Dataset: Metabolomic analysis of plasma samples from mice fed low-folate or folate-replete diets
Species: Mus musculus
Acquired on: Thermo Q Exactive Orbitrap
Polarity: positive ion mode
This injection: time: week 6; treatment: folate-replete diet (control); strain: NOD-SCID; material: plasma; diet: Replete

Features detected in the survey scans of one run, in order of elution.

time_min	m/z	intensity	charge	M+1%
0.10	212.178	1.1e5	-	-
0.20	87.399	8.0e4	-	-
0.36	103.087	6.9e5	-	-
0.36	151.098	4.8e5	-	-
0.36	153.113	3.8e5	-	-
0.36	87.092	3.2e5	-	-
0.36	111.092	2.9e5	-	-
0.36	192.124	9.6e4	-	-
0.38	212.013	1.2e5	-	-
0.52	103.087	7.1e5	-	-
0.52	151.098	5.9e5	-	-
0.52	111.092	4.2e5	-	-
0.52	87.092	4.0e5	-	-
0.52	128.082	3.7e5	-	-
0.52	172.072	2.9e5	-	-
0.52	101.071	2.8e5	-	-
0.52	97.076	2.5e5	-	-
0.52	163.098	1.8e5	-	-
0.52	139.098	1.4e5	-	-
0.52	167.093	1.0e5	-	-
0.52	164.093	7.6e4	-	-
0.52	135.067	7.4e4	-	-
0.60	98.071	5.9e5	-	-
0.60	119.082	1.1e5	-	-
0.73	238.199	1.2e5	-	-
0.75	123.964	1.1e5	-	-
0.75	212.179	1.0e5	-	-
0.77	103.087	5.5e5	-	-
0.93	151.098	3.6e5	-	-
0.93	176.093	7.4e4	-	-
0.93	123.067	7.1e4	-	-
0.93	202.108	6.8e4	-	-
0.95	95.060	9.2e5	-	-
1.01	103.087	7.3e5	-	-
1.01	87.092	4.2e5	-	-
1.01	111.092	3.9e5	-	-
1.01	153.114	3.6e5	-	-
1.01	128.118	3.0e5	-	-
1.01	130.098	1.3e5	-	-
1.01	178.109	1.2e5	-	-
1.01	99.092	1.1e5	-	-
1.01	119.082	9.9e4	-	-
1.01	155.093	7.6e4	-	-
1.11	233.915	3.3e5	-	-
1.21	103.087	4.7e5	-	-
1.21	151.098	3.6e5	-	-
1.21	111.092	3.3e5	-	-
1.21	153.114	2.9e5	-	-
1.21	212.015	1.2e5	-	-
1.21	89.071	1.1e5	-	-
1.31	199.217	6.8e4	-	-
1.39	119.082	7.9e4	-	-
1.41	212.178	1.3e5	-	-
1.45	212.013	1.2e5	-	-
1.47	211.181	1.1e5	-	-
1.51	599.503	5.6e5	-	-
1.51	576.499	4.1e5	-	-
1.51	603.535	3.3e5	-	-
1.51	880.583	2.1e5	-	-
1.53	672.488	9.7e5	2	71
1.53	86.950	7.3e5	-	-
1.53	766.537	4.1e5	-	-
1.53	876.557	3.6e5	-	-
1.53	859.531	3.1e5	-	-
1.53	878.569	3.1e5	-	-
1.53	575.504	2.9e5	-	-
1.53	103.955	2.8e5	-	-
1.53	100.265	2.7e5	-	-
1.53	98.373	2.3e5	-	-
1.55	730.535	9.9e5	1	47
1.55	84.394	8.4e5	-	-
1.55	701.509	8.1e5	2	81
1.55	643.467	6.4e5	2	80
1.55	614.447	4.2e5	-	-
1.55	654.331	3.5e5	-	-
1.55	574.483	3.2e5	-	-
1.55	725.045	2.9e5	-	-
1.55	672.271	2.6e5	-	-
1.55	429.372	2.6e5	-	-
1.55	145.986	1.8e5	-	-
1.55	637.305	1.7e5	-	-
1.57	764.519	7.5e5	1	44
1.57	782.084	6.4e5	-	-
1.57	760.053	6.3e5	-	-
1.57	674.286	5.2e5	-	-
1.57	731.031	4.1e5	2	114
1.57	742.537	4.0e5	-	-
1.57	819.608	3.8e5	-	-
1.57	628.193	3.3e5	-	-
1.57	781.584	3.1e5	-	-
1.57	546.415	3.0e5	-	-
1.57	840.125	3.0e5	-	-
1.57	585.426	2.8e5	-	-
1.57	600.507	2.4e5	-	-
1.57	90.289	2.3e5	-	-
1.57	658.292	2.3e5	-	-
1.57	86.726	1.9e5	-	-
1.59	84.620	7.1e5	-	-
1.59	430.380	5.6e5	-	-
1.59	716.520	3.0e5	-	-
